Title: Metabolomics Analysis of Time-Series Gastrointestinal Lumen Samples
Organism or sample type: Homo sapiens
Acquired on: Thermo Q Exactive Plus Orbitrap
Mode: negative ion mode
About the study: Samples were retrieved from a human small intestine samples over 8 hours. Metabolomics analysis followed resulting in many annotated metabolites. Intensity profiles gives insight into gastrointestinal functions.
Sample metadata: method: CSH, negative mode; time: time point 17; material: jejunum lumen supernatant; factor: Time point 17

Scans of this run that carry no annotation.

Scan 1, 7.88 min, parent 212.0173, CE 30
  peak_mz     Abund
-------------------
   92.049        30
  134.026         6
  136.042        26
  141.000        34
  146.096        51
  148.112       100
  156.011        22

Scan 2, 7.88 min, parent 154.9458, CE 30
  peak_mz     Abund
-------------------
   72.992        10
   92.692         1
  151.765         1
  154.946       100

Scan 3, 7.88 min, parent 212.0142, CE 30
  peak_mz     Abund
-------------------
   92.049        30
  136.042        24
  141.000        34
  146.096        49
  148.112       100
  156.011        23

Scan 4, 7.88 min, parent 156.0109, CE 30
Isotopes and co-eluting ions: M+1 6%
  peak_mz     Abund
-------------------
   78.972         2
   79.980         4
   92.049        45
  156.011       100

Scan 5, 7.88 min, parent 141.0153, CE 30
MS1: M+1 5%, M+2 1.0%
  peak_mz     Abund
-------------------
   76.268       100
   79.398        92
  134.386        89

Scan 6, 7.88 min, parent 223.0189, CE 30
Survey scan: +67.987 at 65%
  peak_mz     Abund
-------------------
  141.015       100
  201.171         3

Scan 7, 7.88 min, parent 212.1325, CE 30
  peak_mz     Abund
-------------------
   92.049        32
  134.027         5
  136.042        23
  141.000        33
  146.096        50
  148.112       100
  156.011        20

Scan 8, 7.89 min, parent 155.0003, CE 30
  peak_mz     Abund
-------------------
   70.291        15
   72.992       100
   93.839        16
  139.607        16
  155.001        16

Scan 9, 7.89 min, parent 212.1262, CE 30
  peak_mz     Abund
-------------------
   92.049        35
  134.026         5
  136.042        28
  141.000        33
  146.096        50
  148.112       100
  156.011        22

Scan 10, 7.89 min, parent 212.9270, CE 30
  peak_mz     Abund
-------------------
   92.049        15
   93.052        19
  136.042        14
  137.046        10
  141.000        16
  142.003        23
  147.099        45
  148.112         9
  149.115       100
  156.011         9
  157.014        13

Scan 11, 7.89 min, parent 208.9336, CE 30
  peak_mz     Abund
-------------------
   76.968         6
   89.032         6
  127.000       100
  141.015        24
  154.945         7

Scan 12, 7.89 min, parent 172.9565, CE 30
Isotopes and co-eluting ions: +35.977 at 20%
  peak_mz     Abund
-------------------
  154.946       100
  172.956        20

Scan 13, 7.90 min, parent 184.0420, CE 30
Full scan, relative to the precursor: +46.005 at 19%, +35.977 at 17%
  peak_mz     Abund
-------------------
   76.968         6
   94.979         2
  116.006         1
  166.032         9
  178.222         1
  182.027         2
  184.042       100

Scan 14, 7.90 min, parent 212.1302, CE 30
  peak_mz     Abund
-------------------
   92.049        31
  134.027         7
  136.042        26
  141.000        35
  146.096        50
  148.112       100
  156.011        22

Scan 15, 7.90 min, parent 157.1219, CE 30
  peak_mz     Abund
-------------------
   75.007        12
   89.023         5
   93.020         3
   93.052         5
   96.975         3
   98.938        19
  113.095         3
  113.925        76
  143.106         3
  157.122       100

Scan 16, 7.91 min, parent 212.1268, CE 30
  peak_mz     Abund
-------------------
   92.049        39
  134.027         6
  136.042        28
  141.000        37
  146.096        51
  148.112       100
  156.011        26
  212.123        11

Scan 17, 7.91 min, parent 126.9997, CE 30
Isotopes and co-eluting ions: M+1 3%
  peak_mz     Abund
-------------------
   74.970        94
   81.976        84
   85.046        91
   87.012        94
   97.923        88
  101.074        82
  105.984        81
  115.035       100
  125.005       100

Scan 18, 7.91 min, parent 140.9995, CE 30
  peak_mz     Abund
-------------------
  104.861       100
  125.371        92
  134.122        96

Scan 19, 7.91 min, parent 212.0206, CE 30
  peak_mz     Abund
-------------------
   92.049        32
  134.027         6
  136.042        22
  141.000        29
  146.096        48
  148.112       100
  156.011        20
  212.024        10

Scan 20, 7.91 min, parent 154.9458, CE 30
  peak_mz     Abund
-------------------
   72.991         8
  113.059         2
  142.766         1
  154.946       100

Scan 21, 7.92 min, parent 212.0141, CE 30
  peak_mz     Abund
-------------------
   92.049        28
  134.027         5
  136.042        23
  141.000        31
  146.096        43
  148.112       100
  156.011        20

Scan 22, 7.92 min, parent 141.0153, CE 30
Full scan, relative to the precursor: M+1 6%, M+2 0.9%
  peak_mz     Abund
-------------------
   90.504       100

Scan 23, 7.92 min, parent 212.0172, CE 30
  peak_mz     Abund
-------------------
   92.049        29
  134.026         5
  136.042        24
  141.000        35
  146.096        51
  148.112       100
  156.011        23

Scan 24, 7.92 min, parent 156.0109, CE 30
  peak_mz     Abund
-------------------
   78.972         2
   79.979         3
   92.049        43
  122.017         1
  156.011       100

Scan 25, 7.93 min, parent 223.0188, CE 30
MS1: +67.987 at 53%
  peak_mz     Abund
-------------------
   99.005         3
  141.015       100

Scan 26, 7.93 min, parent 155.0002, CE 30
  peak_mz     Abund
-------------------
   72.991       100
   87.883        13

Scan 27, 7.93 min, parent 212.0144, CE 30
  peak_mz     Abund
-------------------
   92.049        33
  134.026         5
  136.042        24
  141.000        35
  146.096        46
  148.112       100
  156.011        21

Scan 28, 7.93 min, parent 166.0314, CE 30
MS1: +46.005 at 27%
  peak_mz     Abund
-------------------
  124.035        93
  127.998       100
  132.852        78
  135.934        94

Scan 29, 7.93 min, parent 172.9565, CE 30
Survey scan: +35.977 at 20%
  peak_mz     Abund
-------------------
   76.968         2
  154.946       100
  172.956        21

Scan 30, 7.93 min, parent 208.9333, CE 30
  peak_mz     Abund
-------------------
   76.968         7
  111.882         6
  127.000       100
  141.015        28
  175.946         7
  191.055         8
  192.196         7
  203.019         6

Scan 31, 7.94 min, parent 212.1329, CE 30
  peak_mz     Abund
-------------------
   92.049        34
  134.027         6
  136.042        23
  141.000        32
  146.096        45
  148.112       100
  156.011        19

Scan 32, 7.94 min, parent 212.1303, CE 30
  peak_mz     Abund
-------------------
   92.049        35
  134.027         8
  136.042        28
  141.000        37
  146.096        46
  148.112       100
  156.011        19

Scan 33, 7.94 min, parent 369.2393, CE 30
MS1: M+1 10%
  peak_mz     Abund
-------------------
   79.065        64
  161.861        59
  191.991        62
  203.019        93
  205.993        66
  254.904       100
  271.852        68

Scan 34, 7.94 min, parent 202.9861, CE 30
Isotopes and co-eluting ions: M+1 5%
  peak_mz     Abund
-------------------
   85.984         3
  132.980         3
  160.975        41
  174.991       100
  202.986        32

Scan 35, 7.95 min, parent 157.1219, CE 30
  peak_mz     Abund
-------------------
   75.007        11
   89.023         3
   93.052         4
   98.938        16
  112.116         2
  113.095         3
  113.925        68
  139.075         4
  157.122       100

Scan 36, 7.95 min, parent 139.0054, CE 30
  peak_mz     Abund
-------------------
   84.826         6
   95.494         6
   96.958       100
  120.552         6
  139.006        33

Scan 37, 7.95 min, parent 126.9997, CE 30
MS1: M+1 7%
  peak_mz     Abund
-------------------
   77.978       100
  110.879        92

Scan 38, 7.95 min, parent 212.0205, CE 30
  peak_mz     Abund
-------------------
   92.049        33
  134.027         6
  136.042        24
  141.000        33
  146.096        46
  148.112       100
  156.011        22

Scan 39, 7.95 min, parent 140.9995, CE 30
  peak_mz     Abund
-------------------
   73.135       100

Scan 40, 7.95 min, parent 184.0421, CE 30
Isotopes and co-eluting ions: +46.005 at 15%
  peak_mz     Abund
-------------------
   76.968         5
   94.979         2
   98.857         1
  166.032        12
  182.027         1
  184.042       100

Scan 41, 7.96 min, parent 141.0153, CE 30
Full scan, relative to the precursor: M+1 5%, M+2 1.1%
  peak_mz     Abund
-------------------
  100.035       100

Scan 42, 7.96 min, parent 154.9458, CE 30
  peak_mz     Abund
-------------------
   72.992         8
   76.566         1
  104.520         1
  132.017         1
  154.946       100

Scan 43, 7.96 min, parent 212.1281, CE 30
  peak_mz     Abund
-------------------
   92.049        31
  136.042        24
  141.000        34
  146.096        51
  148.112       100
  156.011        24

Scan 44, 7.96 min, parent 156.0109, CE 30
  peak_mz     Abund
-------------------
   78.972         1
   79.980         4
   92.049        48
  156.011       100

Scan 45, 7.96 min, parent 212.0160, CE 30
  peak_mz     Abund
-------------------
   92.049        32
  134.027         5
  136.042        22
  141.000        32
  146.096        48
  148.112       100
  156.011        20

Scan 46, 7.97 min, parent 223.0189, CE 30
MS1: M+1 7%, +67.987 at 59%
  peak_mz     Abund
-------------------
  141.015       100
  141.052         2

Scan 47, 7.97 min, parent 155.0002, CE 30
  peak_mz     Abund
-------------------
   72.992       100
   76.969        13
  102.124        13

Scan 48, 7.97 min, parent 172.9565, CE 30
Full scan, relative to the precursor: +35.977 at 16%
  peak_mz     Abund
-------------------
  154.946       100
  172.956        20

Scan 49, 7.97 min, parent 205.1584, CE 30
  peak_mz     Abund
-------------------
  162.892         2
  177.763         2
  191.358         2
  199.960         4
  205.158       100

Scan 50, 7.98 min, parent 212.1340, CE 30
  peak_mz     Abund
-------------------
   92.049        31
  134.027         5
  136.042        25
  141.000        36
  146.096        52
  148.112       100
  156.011        22

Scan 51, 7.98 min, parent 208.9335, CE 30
  peak_mz     Abund
-------------------
   72.082         7
  122.111         6
  127.000       100
  134.975         6
  141.016        15
  161.893         6
  182.851         6
